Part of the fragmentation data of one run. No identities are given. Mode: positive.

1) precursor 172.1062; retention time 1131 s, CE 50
++++, >60%: 44.421 58.526 66.135 74.755 101.562 126.101

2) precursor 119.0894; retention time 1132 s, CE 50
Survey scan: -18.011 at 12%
++++, >60%: 46.565 85.748

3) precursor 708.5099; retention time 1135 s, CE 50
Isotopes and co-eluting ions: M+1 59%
++++, >60%: 495.258
+++, 25-60%: 76.981 113.155 222.018

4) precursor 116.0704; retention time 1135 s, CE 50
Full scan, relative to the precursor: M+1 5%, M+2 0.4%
++++, >60%: 70.065
++, 5-25%: 116.071

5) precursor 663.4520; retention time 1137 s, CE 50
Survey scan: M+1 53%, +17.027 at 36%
++++, >60%: 327.080 495.268
+++, 25-60%: 251.047 383.137 439.202 551.326
++, 5-25%: 145.064 219.125 362.240

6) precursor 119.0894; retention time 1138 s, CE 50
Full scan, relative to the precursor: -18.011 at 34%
++++, >60%: 44.135 62.141 69.787 69.821 73.084 91.054 96.028
+++, 25-60%: 49.141 52.122

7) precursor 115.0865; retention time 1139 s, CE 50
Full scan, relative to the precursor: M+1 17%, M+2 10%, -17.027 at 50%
++++, >60%: 70.065
++, 5-25%: 115.087
+, <5%: 47.168 50.338

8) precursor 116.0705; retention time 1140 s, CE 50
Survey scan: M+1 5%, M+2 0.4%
++++, >60%: 70.065
++, 5-25%: 116.071

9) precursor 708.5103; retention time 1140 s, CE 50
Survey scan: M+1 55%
++++, >60%: 327.078 383.139 495.267 551.325
+++, 25-60%: 85.916 95.001 108.004 446.321

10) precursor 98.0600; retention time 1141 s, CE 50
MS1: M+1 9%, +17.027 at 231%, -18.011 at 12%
++++, >60%: 70.065
++, 5-25%: 98.060

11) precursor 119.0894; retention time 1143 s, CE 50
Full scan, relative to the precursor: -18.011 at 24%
++++, >60%: 73.084 99.398 103.055
+++, 25-60%: 47.369 48.648 50.905 60.370

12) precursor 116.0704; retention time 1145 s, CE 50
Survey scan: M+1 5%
++++, >60%: 70.065
++, 5-25%: 116.071

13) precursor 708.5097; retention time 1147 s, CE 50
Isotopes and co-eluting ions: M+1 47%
++++, >60%: 97.982 145.285 228.432 228.453 495.262
+++, 25-60%: 184.385 228.364 277.853

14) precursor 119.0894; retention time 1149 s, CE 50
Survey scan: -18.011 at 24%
++++, >60%: 46.305 70.466 73.084 115.181

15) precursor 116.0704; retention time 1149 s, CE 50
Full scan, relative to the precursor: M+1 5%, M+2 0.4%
++++, >60%: 70.065
++, 5-25%: 116.071

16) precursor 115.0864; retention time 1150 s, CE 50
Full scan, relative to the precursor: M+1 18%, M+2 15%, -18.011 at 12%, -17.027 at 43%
++++, >60%: 70.065
++, 5-25%: 76.255 115.086
+, <5%: 42.519 60.696 75.821

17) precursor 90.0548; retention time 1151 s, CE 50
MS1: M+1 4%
++++, >60%: 44.049
++, 5-25%: 90.055

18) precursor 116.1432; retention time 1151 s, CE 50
++++, >60%: 70.065

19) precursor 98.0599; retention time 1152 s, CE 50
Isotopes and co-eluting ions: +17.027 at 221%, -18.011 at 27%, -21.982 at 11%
++++, >60%: 70.065
+++, 25-60%: 98.060

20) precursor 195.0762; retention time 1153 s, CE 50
++++, >60%: 70.065
+++, 25-60%: 98.060
++, 5-25%: 45.525 69.792 113.341 143.700 191.727

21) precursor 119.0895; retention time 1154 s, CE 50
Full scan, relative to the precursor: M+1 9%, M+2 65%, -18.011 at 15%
++++, >60%: 43.389 55.527 65.554 73.084 82.485

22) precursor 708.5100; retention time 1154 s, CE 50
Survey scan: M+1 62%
++++, >60%: 154.051 327.079 495.266 541.088

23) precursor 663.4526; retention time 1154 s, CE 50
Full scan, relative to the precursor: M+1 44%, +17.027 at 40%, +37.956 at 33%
++++, >60%: 495.266
+++, 25-60%: 327.079 439.203
++, 5-25%: 95.059 149.098 235.024 251.046 383.142

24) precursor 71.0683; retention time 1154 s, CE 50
++++, >60%: 71.068
++, 5-25%: 40.498

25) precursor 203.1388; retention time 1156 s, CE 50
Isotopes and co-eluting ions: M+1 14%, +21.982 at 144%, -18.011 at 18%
++++, >60%: 115.702

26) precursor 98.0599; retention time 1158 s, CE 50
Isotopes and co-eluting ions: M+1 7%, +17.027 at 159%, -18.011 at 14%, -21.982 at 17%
++++, >60%: 70.065
+++, 25-60%: 98.060

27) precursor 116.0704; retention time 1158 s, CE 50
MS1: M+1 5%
++++, >60%: 70.065
++, 5-25%: 116.070

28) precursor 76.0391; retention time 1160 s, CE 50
++++, >60%: 66.628

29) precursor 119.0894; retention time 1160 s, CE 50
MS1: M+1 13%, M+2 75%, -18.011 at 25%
++++, >60%: 41.199 56.050 64.804 95.794

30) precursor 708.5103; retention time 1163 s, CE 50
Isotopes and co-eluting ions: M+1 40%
++++, >60%: 228.402 228.434
+++, 25-60%: 495.261
++, 5-25%: 181.624 488.277

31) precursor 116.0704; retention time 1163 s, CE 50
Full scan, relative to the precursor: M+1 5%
++++, >60%: 70.065
++, 5-25%: 116.071

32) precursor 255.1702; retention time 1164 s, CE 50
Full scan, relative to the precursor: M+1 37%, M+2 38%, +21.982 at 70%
++++, >60%: 228.415
+++, 25-60%: 86.096 117.014 117.665 160.538 248.002

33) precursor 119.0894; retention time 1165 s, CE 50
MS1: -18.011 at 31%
++++, >60%: 47.742 98.136 106.395

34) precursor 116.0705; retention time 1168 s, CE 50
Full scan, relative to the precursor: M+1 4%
++++, >60%: 70.065
++, 5-25%: 116.071

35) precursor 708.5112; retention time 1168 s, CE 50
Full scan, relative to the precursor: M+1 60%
++++, >60%: 228.423
+++, 25-60%: 233.959 251.043 439.203

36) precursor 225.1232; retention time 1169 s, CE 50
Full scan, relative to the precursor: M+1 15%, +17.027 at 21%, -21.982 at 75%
++++, >60%: 84.045 86.097 111.056
+++, 25-60%: 70.065 225.125

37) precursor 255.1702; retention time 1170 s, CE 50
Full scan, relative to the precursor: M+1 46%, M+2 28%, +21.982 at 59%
++++, >60%: 86.096 228.427
+++, 25-60%: 56.294 59.147 66.494 72.001 84.082 153.517 240.417

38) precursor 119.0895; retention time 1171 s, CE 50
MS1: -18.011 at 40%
++++, >60%: 40.241 66.000 73.084 88.774
+++, 25-60%: 92.325

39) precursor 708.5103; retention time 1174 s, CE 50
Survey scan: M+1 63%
++++, >60%: 327.078 495.265
+++, 25-60%: 266.219 334.125 469.330 554.037

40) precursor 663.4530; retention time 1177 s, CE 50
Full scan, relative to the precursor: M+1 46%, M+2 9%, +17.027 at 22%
++++, >60%: 327.078 495.264
+++, 25-60%: 383.139 439.203
++, 5-25%: 158.018 329.101 381.172

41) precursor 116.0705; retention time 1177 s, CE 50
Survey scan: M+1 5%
++++, >60%: 70.065
++, 5-25%: 116.071

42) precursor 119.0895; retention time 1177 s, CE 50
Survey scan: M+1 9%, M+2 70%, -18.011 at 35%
++++, >60%: 73.084
+++, 25-60%: 52.728 54.449 75.574 84.659

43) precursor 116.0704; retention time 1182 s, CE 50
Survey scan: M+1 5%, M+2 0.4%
++++, >60%: 70.065
++, 5-25%: 116.071

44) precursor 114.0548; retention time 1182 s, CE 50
++++, >60%: 44.049
+++, 25-60%: 114.055

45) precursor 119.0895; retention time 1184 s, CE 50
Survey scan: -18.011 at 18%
++++, >60%: 55.440 59.426 73.084 93.134 103.055

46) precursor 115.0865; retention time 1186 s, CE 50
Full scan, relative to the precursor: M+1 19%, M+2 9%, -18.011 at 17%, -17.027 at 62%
++++, >60%: 70.065
++, 5-25%: 49.002 77.260 79.860 108.242 109.775 115.087

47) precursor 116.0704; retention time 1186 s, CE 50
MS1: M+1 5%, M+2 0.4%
++++, >60%: 70.065
++, 5-25%: 116.071

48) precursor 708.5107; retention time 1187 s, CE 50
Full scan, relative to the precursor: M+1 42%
++++, >60%: 228.378 495.269 551.331
+++, 25-60%: 228.456 372.463

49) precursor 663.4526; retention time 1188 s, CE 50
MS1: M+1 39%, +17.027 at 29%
++++, >60%: 327.079 495.266
+++, 25-60%: 156.907 383.144 439.206 532.063
++, 5-25%: 219.991

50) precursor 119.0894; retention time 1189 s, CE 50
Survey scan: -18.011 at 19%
++++, >60%: 46.141 73.084 91.054 103.054

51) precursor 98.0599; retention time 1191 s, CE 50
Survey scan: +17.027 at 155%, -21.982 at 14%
++++, >60%: 70.065
+++, 25-60%: 98.060

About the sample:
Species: Escherichia coli
Instrument: Thermo Orbitrap Exploris 240
Dose: 4x MIC
Strain: clinical isolate
Time: 4 h
Material: culture supernatant
Dataset: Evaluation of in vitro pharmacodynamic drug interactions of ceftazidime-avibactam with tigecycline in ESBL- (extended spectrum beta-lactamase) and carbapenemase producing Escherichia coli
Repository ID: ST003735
